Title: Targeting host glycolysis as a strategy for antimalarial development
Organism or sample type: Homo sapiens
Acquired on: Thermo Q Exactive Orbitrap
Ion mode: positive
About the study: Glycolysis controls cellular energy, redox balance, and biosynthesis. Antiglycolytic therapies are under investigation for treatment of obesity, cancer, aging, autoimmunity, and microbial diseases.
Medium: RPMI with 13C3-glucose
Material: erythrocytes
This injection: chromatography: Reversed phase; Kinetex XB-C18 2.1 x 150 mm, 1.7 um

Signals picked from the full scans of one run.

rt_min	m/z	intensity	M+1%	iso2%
0.71	125.043	5.0e4	-	-
0.72	329.005	5.1e4	-	-
0.72	204.967	4.8e4	-	-
0.73	175.112	5.3e4	-	-
0.74	225.185	4.9e4	-	-
0.75	87.064	5.5e4	-	-
0.76	149.091	5.8e4	-	-
0.76	157.988	5.8e4	-	-
0.78	136.105	1.1e5	-	-
0.78	287.221	6.4e4	-	-
0.78	103.059	4.8e4	-	-
0.80	245.078	6.9e4	-	-
0.80	100.073	6.2e4	-	-
0.80	174.991	5.1e4	-	-
0.81	172.133	5.0e4	-	-
0.82	145.954	7.0e4	-	-
0.82	178.058	6.5e4	-	-
0.82	73.048	4.8e4	-	-
0.83	140.071	1.4e5	-	-
0.83	177.957	7.8e4	-	-
0.84	131.534	1.0e5	-	-
0.84	109.076	7.3e4	-	-
0.84	142.061	6.4e4	-	-
0.84	209.190	6.3e4	-	-
0.84	149.961	6.1e4	-	-
0.86	136.953	8.4e4	-	-
0.86	98.962	6.3e4	-	-
0.86	162.973	6.3e4	-	-
0.86	175.112	5.7e4	-	-
0.86	155.118	5.6e4	-	-
0.86	327.008	5.3e4	-	-
0.86	101.035	5.1e4	-	-
0.87	165.983	6.4e4	-	-
0.87	134.973	5.8e4	-	-
0.89	100.113	5.2e4	-	-
0.90	97.077	5.0e4	-	-
0.91	190.050	6.0e4	-	-
0.91	75.058	5.8e4	-	-
0.91	165.066	5.7e4	-	-
0.91	165.127	5.5e4	-	-
0.91	236.957	5.2e4	-	-
0.92	111.969	9.5e4	-	-
0.92	133.975	7.6e4	-	-
0.92	204.967	6.6e4	-	-
0.92	140.986	6.0e4	-	-
0.92	118.968	5.8e4	-	-
0.92	90.508	4.8e4	-	-
0.94	303.058	2.2e5	-	-
0.94	186.981	2.0e5	-	-
0.94	140.070	1.4e5	-	-
0.94	133.105	6.2e4	-	-
0.94	240.165	5.7e4	-	-
0.94	154.050	5.4e4	-	-
0.94	172.133	5.3e4	-	-
0.94	287.221	5.0e4	-	-
0.95	162.967	2.3e5	-	-
0.95	79.025	2.0e5	-	-
0.95	217.957	2.0e5	-	-
0.95	144.957	1.9e5	-	-
0.95	161.012	7.5e4	-	-
0.95	72.938	6.2e4	-	-
0.95	173.985	5.7e4	-	-
0.95	167.056	5.6e4	-	-
0.95	219.195	5.0e4	-	-
0.95	151.087	4.9e4	-	-
0.96	90.948	9.5e4	-	-
0.96	211.940	6.2e4	-	-
0.97	139.963	7.7e4	-	-
0.97	140.962	6.3e4	-	-
0.98	74.063	8.6e4	-	-
0.98	131.123	7.2e4	-	-
0.99	139.018	9.2e4	-	-
0.99	102.536	8.4e4	-	-
1.02	168.025	2.2e5	-	-
1.02	255.939	1.9e5	-	-
1.02	143.959	1.7e5	-	-
1.02	184.970	1.6e5	-	-
1.02	141.006	1.5e5	-	-
1.02	117.991	1.1e5	-	-
1.04	102.116	2.4e5	-	-
1.04	91.045	2.3e5	-	-
1.04	186.061	2.3e5	-	-
1.04	285.155	2.0e5	-	-
1.04	145.009	1.9e5	-	-
1.04	198.209	1.8e5	-	-
1.04	193.082	1.8e5	-	-
1.04	115.012	1.8e5	-	-
1.04	91.028	1.7e5	-	-
1.04	160.028	1.6e5	-	-
1.04	65.012	1.4e5	-	-
1.04	277.025	1.3e5	-	-
1.04	177.051	1.3e5	-	-
1.04	120.981	1.3e5	-	-
1.04	227.066	1.3e5	-	-
1.04	66.020	1.3e5	-	-
1.04	216.001	1.3e5	-	-
1.05	114.988	2.3e5	-	-
1.05	214.005	2.2e5	-	-
1.05	293.971	2.2e5	-	-
1.05	286.026	2.1e5	-	-
